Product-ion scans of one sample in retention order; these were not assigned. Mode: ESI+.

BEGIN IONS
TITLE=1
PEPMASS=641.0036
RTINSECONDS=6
82.937 41
301.045 59
331.165 48
338.108 45
369.783 89
394.955 50
408.058 36
430.864 64
471.866 45
472.884 45
485.903 59
490.997 48
518.001 52
535.124 50
556.454 61
558.018 43
602.022 73
641.008 100
END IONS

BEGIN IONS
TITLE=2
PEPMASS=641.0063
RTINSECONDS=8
298.957 42
311.064 29
315.118 37
482.864 37
490.866 27
508.798 41
542.828 42
554.688 32
582.837 39
590.055 32
602.018 100
606.043 31
END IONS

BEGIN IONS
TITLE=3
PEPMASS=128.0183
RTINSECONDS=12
82.015 10
84.957 7
86.022 7
86.954 6
97.976 7
99.988 4
100.021 7
105.002 6
110.005 52
111.005 9
118.967 6
126.043 8
128.017 100
END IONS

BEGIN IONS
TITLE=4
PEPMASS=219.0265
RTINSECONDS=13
94.998 5
96.044 5
105.032 8
146.026 8
155.028 7
158.994 11
162.001 13
164.039 7
169.009 5
170.003 5
170.027 5
172.951 6
173.031 8
176.998 5
182.034 11
182.995 10
189.124 7
191.039 35
198.203 6
200.044 42
209.050 61
219.026 100
END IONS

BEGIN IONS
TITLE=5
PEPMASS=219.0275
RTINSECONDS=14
86.033 8
113.013 8
145.050 12
151.143 7
155.028 7
158.992 9
162.037 12
170.032 13
177.112 8
182.032 24
191.040 31
192.104 8
195.049 20
199.034 13
199.062 8
200.044 100
200.095 8
201.097 9
204.042 9
204.770 8
209.050 24
219.025 60
END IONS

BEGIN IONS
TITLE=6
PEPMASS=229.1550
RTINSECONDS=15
85.024 10
114.063 9
123.043 9
142.092 9
143.017 7
149.057 8
151.034 9
156.063 7
157.034 9
174.966 9
177.047 11
178.047 7
185.052 11
191.037 8
197.095 7
209.039 8
210.042 10
210.125 9
211.060 7
212.086 10
219.004 7
229.158 100
END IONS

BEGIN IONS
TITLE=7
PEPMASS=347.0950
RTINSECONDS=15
143.027 5
152.107 4
163.057 4
163.077 4
164.062 4
191.040 8
194.031 4
195.043 5
198.062 4
215.044 5
239.041 5
256.037 5
257.059 6
258.068 8
262.043 5
267.073 7
269.011 5
273.086 5
281.069 6
330.121 4
345.097 4
347.096 100
END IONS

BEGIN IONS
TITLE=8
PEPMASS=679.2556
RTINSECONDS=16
228.022 6
281.080 10
337.105 62
338.111 12
339.124 5
365.137 100
366.102 5
366.140 23
382.077 10
387.954 6
392.971 5
410.030 6
422.209 6
425.066 7
436.091 6
443.080 5
466.955 7
468.916 5
478.000 5
483.088 7
527.576 6
571.118 5
END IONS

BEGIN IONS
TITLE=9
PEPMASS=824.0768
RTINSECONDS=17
203.053 78
204.049 10
205.135 5
375.005 5
437.878 6
452.396 6
466.943 5
529.458 4
533.360 4
544.095 5
568.989 5
627.983 4
643.053 7
644.011 100
645.003 11
645.025 14
646.019 6
END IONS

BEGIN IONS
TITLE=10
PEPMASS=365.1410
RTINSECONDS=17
120.987 4
127.040 3
163.073 4
185.041 3
203.052 12
212.016 4
241.996 5
244.098 4
247.026 3
267.055 4
273.954 4
276.075 4
277.099 5
284.958 3
287.085 3
298.071 3
313.889 4
321.752 4
327.053 3
337.206 3
346.365 4
365.138 100
END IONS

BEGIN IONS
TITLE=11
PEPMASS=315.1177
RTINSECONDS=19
149.060 100
150.062 25
296.076 12
END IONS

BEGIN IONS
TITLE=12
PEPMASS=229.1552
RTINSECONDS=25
105.034 4
115.056 6
128.982 3
163.940 5
178.029 6
179.019 5
186.958 10
187.005 5
193.986 3
204.897 3
204.966 9
205.015 4
206.981 4
208.010 4
209.071 5
209.936 5
210.936 4
211.922 4
229.156 100
END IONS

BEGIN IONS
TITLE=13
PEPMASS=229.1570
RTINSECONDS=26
122.062 6
141.019 5
142.086 8
145.008 5
149.059 13
160.977 5
163.940 4
173.044 4
176.985 5
184.069 7
186.955 8
197.014 7
211.097 5
213.080 8
214.945 10
215.026 4
229.155 100
END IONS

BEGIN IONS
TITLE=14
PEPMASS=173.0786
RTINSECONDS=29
84.955 10
112.953 4
130.960 4
131.999 8
146.957 5
150.015 35
155.988 5
173.081 100
END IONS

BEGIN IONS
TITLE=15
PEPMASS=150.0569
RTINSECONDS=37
105.033 100
106.035 31
131.032 25
132.004 43
END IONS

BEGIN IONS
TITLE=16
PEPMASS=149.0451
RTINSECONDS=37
102.970 66
105.036 100
113.934 30
113.961 33
END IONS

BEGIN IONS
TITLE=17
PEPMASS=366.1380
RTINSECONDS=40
188.073 11
196.993 14
210.956 11
243.098 14
290.938 23
303.000 11
311.166 21
347.200 10
366.139 100
END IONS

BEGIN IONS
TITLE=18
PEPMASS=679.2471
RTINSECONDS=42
251.967 9
254.995 7
293.000 5
320.034 6
337.109 39
365.139 100
366.141 19
369.362 6
405.951 5
478.532 10
484.993 8
529.896 7
538.925 5
539.898 5
543.730 5
565.656 6
570.927 5
581.714 6
583.946 8
591.941 7
621.990 7
622.051 7
END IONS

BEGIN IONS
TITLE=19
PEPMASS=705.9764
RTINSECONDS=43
307.053 7
309.968 6
334.971 6
339.175 7
365.135 12
369.016 6
406.911 5
485.048 6
485.321 5
490.030 5
518.871 5
532.784 5
538.468 6
539.151 9
541.303 6
550.967 10
597.132 5
602.010 5
644.011 100
645.000 24
648.760 6
705.973 27
END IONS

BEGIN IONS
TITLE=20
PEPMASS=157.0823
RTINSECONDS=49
74.970 5
106.988 16
125.002 10
133.978 17
134.978 6
142.984 8
152.950 6
152.989 7
153.953 6
157.082 100
END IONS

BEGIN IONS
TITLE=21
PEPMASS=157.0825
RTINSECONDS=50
93.055 4
105.932 7
106.993 6
114.975 5
116.976 4
125.968 5
131.959 5
133.977 13
139.112 7
142.985 11
143.984 6
157.083 100
END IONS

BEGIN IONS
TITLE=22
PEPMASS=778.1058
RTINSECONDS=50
155.069 8
157.080 100
158.048 7
158.086 9
159.095 8
267.051 10
337.102 5
359.951 6
427.912 6
446.965 7
474.725 9
481.143 10
525.032 6
540.463 7
645.028 7
652.827 7
655.457 8
658.253 7
739.925 6
756.971 6
759.030 6
END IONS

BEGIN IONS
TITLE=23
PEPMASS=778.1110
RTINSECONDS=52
157.082 100
158.092 10
337.108 7
406.499 8
520.874 10
532.587 10
560.892 8
569.119 7
582.237 9
582.380 7
593.157 7
600.999 7
604.248 9
636.803 9
642.807 7
643.964 8
644.010 7
654.392 9
673.313 6
715.086 11
759.823 6
767.978 7
END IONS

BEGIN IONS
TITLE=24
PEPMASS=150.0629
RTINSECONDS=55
107.082 25
131.970 19
132.005 41
150.062 100
END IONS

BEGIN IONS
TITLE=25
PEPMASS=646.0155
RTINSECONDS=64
337.103 21
644.010 100
END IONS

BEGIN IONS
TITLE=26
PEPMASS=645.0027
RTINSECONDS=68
269.007 15
315.118 18
337.113 18
367.428 19
374.900 15
391.968 23
429.084 18
431.023 19
433.023 17
490.333 27
495.981 24
508.936 23
516.732 15
532.808 27
541.868 17
558.856 15
570.315 23
587.928 34
602.022 16
612.941 22
618.852 25
645.010 100
END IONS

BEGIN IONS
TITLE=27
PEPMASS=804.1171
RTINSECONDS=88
183.099 100
184.104 11
644.003 11
END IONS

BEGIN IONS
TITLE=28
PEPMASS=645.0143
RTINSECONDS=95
183.103 17
215.019 17
321.062 15
328.219 25
337.111 53
358.826 21
365.148 18
367.089 15
368.903 26
416.439 15
424.965 30
451.292 22
477.969 20
481.013 23
513.015 14
533.692 16
551.990 15
563.020 19
589.938 16
641.516 23
645.006 100
END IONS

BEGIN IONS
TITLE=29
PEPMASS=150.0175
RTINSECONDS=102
105.026 100
132.002 42
133.032 50
END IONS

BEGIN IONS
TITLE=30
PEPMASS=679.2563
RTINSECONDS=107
190.087 8
197.011 6
304.026 7
304.997 7
337.109 75
340.115 8
365.136 100
365.652 9
366.141 18
412.064 7
437.987 9
454.874 7
466.879 11
515.079 8
525.010 6
527.112 6
533.157 7
539.954 7
548.814 8
591.766 11
608.383 9
622.028 7
END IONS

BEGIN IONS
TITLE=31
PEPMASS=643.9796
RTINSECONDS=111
149.056 49
310.996 30
334.095 29
335.096 28
337.100 29
389.169 39
429.877 28
441.826 45
470.775 36
471.866 35
512.823 29
518.889 42
538.012 35
543.024 32
544.460 29
555.067 29
566.956 32
570.948 26
602.039 52
616.592 45
640.819 32
641.014 100
END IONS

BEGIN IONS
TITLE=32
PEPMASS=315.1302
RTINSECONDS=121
105.012 4
105.030 15
149.058 100
150.063 10
END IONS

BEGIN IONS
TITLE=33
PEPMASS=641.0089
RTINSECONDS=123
127.035 50
282.143 48
285.061 55
298.921 50
320.962 52
325.071 62
339.024 83
349.962 55
351.013 52
381.141 55
431.112 67
448.870 52
451.039 52
478.941 55
506.548 100
548.945 60
560.253 64
567.883 57
592.421 62
602.030 64
602.075 69
618.874 50
END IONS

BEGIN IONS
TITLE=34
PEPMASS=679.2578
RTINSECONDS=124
97.027 10
155.069 7
157.084 10
167.073 6
243.104 10
307.091 6
325.321 6
333.104 7
337.101 33
337.797 6
338.109 13
365.137 100
366.145 30
379.056 7
381.937 8
441.851 7
444.730 8
483.864 6
490.890 11
502.246 6
507.517 9
584.695 7
END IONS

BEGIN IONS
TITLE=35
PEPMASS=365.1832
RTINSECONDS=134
147.042 17
181.054 13
206.919 13
212.167 17
218.040 11
227.053 15
231.047 19
243.105 11
267.953 16
298.987 13
299.147 13
306.013 13
327.076 12
347.163 100
END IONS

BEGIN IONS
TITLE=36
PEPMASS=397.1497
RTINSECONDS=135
108.052 5
117.990 7
121.084 8
160.989 5
200.995 5
237.039 5
249.089 5
250.956 6
254.928 5
277.061 6
292.736 7
296.013 8
301.056 8
317.000 6
317.104 6
337.104 29
360.878 9
382.088 9
389.041 5
393.204 7
395.083 5
397.148 100
END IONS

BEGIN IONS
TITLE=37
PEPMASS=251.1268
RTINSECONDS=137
125.059 11
147.089 10
152.084 8
219.057 11
232.111 10
239.033 8
251.124 100
END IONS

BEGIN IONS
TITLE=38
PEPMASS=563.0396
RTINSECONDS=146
156.015 9
271.036 17
290.096 9
293.015 100
303.121 15
311.024 13
337.122 11
346.987 9
353.065 8
372.921 9
379.089 8
389.084 8
389.114 9
401.056 7
441.132 9
445.414 9
449.228 9
481.081 10
497.929 10
518.120 9
519.106 10
530.118 8
END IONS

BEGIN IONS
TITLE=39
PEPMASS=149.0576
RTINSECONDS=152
105.031 18
106.034 4
111.079 7
121.026 4
123.078 4
124.987 4
130.006 4
134.039 7
149.058 100
END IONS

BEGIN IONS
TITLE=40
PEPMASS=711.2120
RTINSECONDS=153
268.126 5
308.045 5
323.025 5
329.074 6
343.209 4
365.110 4
366.140 7
373.044 5
397.036 5
399.193 4
514.047 5
532.959 4
549.161 23
550.160 14
551.251 4
553.627 5
621.632 4
633.400 5
637.104 5
696.745 6
709.233 6
711.212 100
END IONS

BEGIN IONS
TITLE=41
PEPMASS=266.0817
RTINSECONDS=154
97.064 13
158.995 15
161.943 8
185.118 12
193.049 17
194.047 17
195.051 15
200.984 9
207.100 100
215.065 9
217.074 19
221.152 9
223.097 15
227.066 10
231.148 11
235.072 13
243.089 15
247.061 9
249.154 8
END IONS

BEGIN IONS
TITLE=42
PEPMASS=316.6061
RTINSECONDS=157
149.059 100
150.063 20
151.063 6
159.081 4
167.070 9
189.008 4
230.066 5
239.076 5
249.109 5
305.098 19
END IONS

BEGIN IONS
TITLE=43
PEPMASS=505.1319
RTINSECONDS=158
147.116 5
213.175 5
218.092 8
250.120 5
267.043 7
267.154 10
271.062 6
312.079 8
320.080 5
326.364 5
327.028 5
337.105 7
347.118 6
356.099 8
359.145 5
365.083 5
407.050 6
422.161 5
441.200 5
453.039 5
503.209 19
505.128 100
END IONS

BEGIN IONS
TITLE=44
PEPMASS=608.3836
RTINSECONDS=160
133.086 92
178.120 34
186.113 39
209.142 35
291.116 45
293.136 43
296.169 36
337.107 100
365.143 89
370.964 57
424.508 41
426.087 38
443.115 43
462.032 62
475.540 36
489.068 49
516.158 42
545.244 41
562.098 38
591.350 68
597.040 34
608.390 99
END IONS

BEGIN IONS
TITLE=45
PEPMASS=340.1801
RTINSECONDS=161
89.056 4
124.073 5
163.074 25
177.025 4
181.048 5
208.076 4
233.100 4
253.974 5
258.989 7
266.024 4
277.100 7
284.868 7
290.313 6
292.125 5
304.069 6
317.132 5
320.083 8
337.672 5
338.108 100
340.182 56
END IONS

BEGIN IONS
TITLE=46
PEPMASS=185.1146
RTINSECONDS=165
81.068 6
105.007 7
105.942 7
107.946 5
113.962 6
114.959 5
116.966 6
128.937 7
143.993 5
145.105 5
146.962 5
152.962 5
155.973 6
160.967 7
161.016 7
161.970 7
163.106 12
167.116 8
171.058 7
185.116 100
END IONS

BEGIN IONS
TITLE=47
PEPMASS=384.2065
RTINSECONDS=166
110.972 3
123.041 3
157.046 2
166.091 4
195.101 2
259.126 2
295.896 2
296.135 3
310.104 3
311.077 3
313.086 3
331.003 2
332.234 3
351.715 3
352.015 2
365.349 2
371.445 3
381.191 4
381.696 2
382.205 6
382.262 3
384.207 100
END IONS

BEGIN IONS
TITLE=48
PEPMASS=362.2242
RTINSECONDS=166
79.049 51
89.058 80
124.090 48
133.078 77
163.063 52
177.050 44
177.112 100
181.092 38
187.097 48
225.124 49
239.110 36
243.143 52
253.110 34
268.895 36
307.109 38
307.912 43
310.147 33
326.022 33
327.086 38
331.861 34
352.126 36
354.938 30
END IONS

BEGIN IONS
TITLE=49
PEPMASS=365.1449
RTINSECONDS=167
87.095 65
89.058 50
107.070 59
167.101 46
180.955 59
188.984 100
197.113 52
222.975 39
229.049 54
233.120 39
245.108 52
269.104 59
280.130 54
283.132 57
290.708 39
298.887 48
306.787 61
316.030 46
328.180 61
330.037 46
335.113 39
363.051 50
END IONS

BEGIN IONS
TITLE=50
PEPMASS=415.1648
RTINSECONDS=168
116.068 9
124.086 7
133.054 7
144.077 13
166.086 17
177.118 19
188.108 7
227.061 33
245.070 52
247.074 10
263.078 53
264.099 13
271.089 8
276.167 10
277.056 8
281.080 7
318.084 7
375.131 7
384.230 8
406.256 14
413.217 9
415.166 100
END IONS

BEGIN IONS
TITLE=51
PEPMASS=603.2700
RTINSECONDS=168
211.099 4
227.057 14
245.070 12
291.124 5
291.157 4
300.166 4
337.107 8
389.193 6
415.165 100
416.169 28
417.176 10
428.018 5
564.164 5
569.207 5
END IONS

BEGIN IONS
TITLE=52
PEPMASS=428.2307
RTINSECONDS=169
117.068 6
133.085 5
201.045 4
210.112 5
232.080 9
245.072 4
246.069 6
261.027 4
283.091 5
287.096 6
298.096 5
308.161 4
334.094 7
339.120 6
355.053 4
365.098 5
368.214 6
371.103 5
425.268 5
425.723 13
426.225 5
428.231 100
END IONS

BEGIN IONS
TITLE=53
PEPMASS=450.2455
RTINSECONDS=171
89.055 4
119.090 4
120.079 5
144.078 3
161.104 5
175.029 4
177.111 3
188.103 8
233.133 5
280.003 5
321.992 4
348.099 5
387.445 3
411.178 4
425.005 4
425.233 4
437.019 3
447.223 4
447.730 6
448.164 3
448.310 4
450.245 100
END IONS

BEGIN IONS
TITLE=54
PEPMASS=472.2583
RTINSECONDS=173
80.051 6
89.057 14
127.067 6
142.092 6
167.071 4
178.116 6
185.071 4
199.134 7
265.143 8
295.202 5
296.991 5
304.860 4
306.030 5
322.995 4
391.083 5
395.981 9
399.270 7
461.763 6
469.249 9
469.278 7
470.246 6
472.258 100
END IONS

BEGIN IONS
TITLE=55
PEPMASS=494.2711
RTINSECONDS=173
102.064 2
143.069 2
144.080 6
151.036 4
166.096 4
188.104 2
211.066 2
232.127 4
269.020 2
306.051 2
313.092 3
337.120 5
355.108 2
385.148 2
395.146 2
463.099 4
483.270 2
483.307 2
491.256 6
491.770 2
492.281 3
494.269 100
END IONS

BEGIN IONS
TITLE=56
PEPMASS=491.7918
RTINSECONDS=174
117.086 48
133.085 46
144.076 100
188.108 51
199.124 41
202.107 35
218.087 33
233.132 28
254.142 43
258.119 30
284.029 32
297.137 52
361.111 29
378.053 29
398.139 30
400.082 33
416.126 44
418.041 32
445.254 29
446.882 33
483.307 53
484.281 33
END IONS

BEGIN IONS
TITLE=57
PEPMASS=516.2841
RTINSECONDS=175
133.087 9
149.052 9
178.122 5
187.021 8
233.081 21
240.112 5
267.014 5
283.033 7
305.111 5
307.159 5
309.209 5
323.084 5
330.048 5
379.986 5
382.117 5
402.137 5
408.189 6
488.056 6
513.269 7
513.782 5
514.218 8
516.282 100
END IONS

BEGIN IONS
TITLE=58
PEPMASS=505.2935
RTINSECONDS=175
89.053 7
144.075 10
160.993 12
166.089 5
177.112 6
188.101 6
196.990 6
197.019 8
232.127 9
233.079 21
249.047 7
267.056 23
268.055 7
285.065 14
286.068 7
295.048 100
296.056 14
311.067 6
313.059 41
314.078 6
459.127 10
460.139 7
END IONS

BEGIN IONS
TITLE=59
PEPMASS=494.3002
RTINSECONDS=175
89.055 7
124.081 5
133.086 13
168.104 7
177.117 6
179.001 9
197.016 7
221.152 7
233.079 7
249.045 16
267.054 71
285.024 19
285.066 52
287.014 5
301.089 8
303.032 100
304.036 18
305.023 8
311.085 8
390.091 4
459.136 61
460.143 13
END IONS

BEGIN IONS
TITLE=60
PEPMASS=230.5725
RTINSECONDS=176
105.031 100
106.034 16
145.015 11
149.058 42
150.062 19
160.990 16
163.027 18
179.001 36
181.038 6
197.012 64
207.055 28
208.053 4
215.023 42
225.066 18
END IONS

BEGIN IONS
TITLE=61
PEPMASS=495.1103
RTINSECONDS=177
80.052 5
179.008 16
197.016 6
230.070 6
233.075 8
249.047 17
267.054 44
285.023 35
285.068 39
287.013 20
302.981 7
303.033 100
304.027 15
305.028 50
311.072 20
326.112 7
354.117 8
459.132 50
460.138 20
461.139 14
493.222 6
495.113 24
END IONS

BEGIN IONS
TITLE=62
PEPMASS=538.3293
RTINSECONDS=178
89.057 33
102.065 9
131.068 9
133.083 26
177.111 14
199.124 10
200.960 6
210.114 6
221.138 9
230.072 100
249.043 9
251.168 5
267.058 7
272.105 6
296.185 5
313.105 8
325.156 6
335.057 7
354.212 6
467.927 6
530.947 8
535.771 6
END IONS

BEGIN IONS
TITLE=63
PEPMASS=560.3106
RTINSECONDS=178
89.055 23
115.081 6
131.081 7
133.086 22
160.995 4
180.082 4
232.143 4
232.811 6
233.078 8
251.134 4
276.154 6
306.189 5
306.940 4
309.199 4
326.213 4
365.135 4
426.951 5
469.350 5
546.311 4
557.276 7
557.305 9
560.311 100
END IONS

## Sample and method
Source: Homo sapiens
Acquired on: maXis
Material: feces
Clinical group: healthy
Study: DrugMetabolism
MassIVE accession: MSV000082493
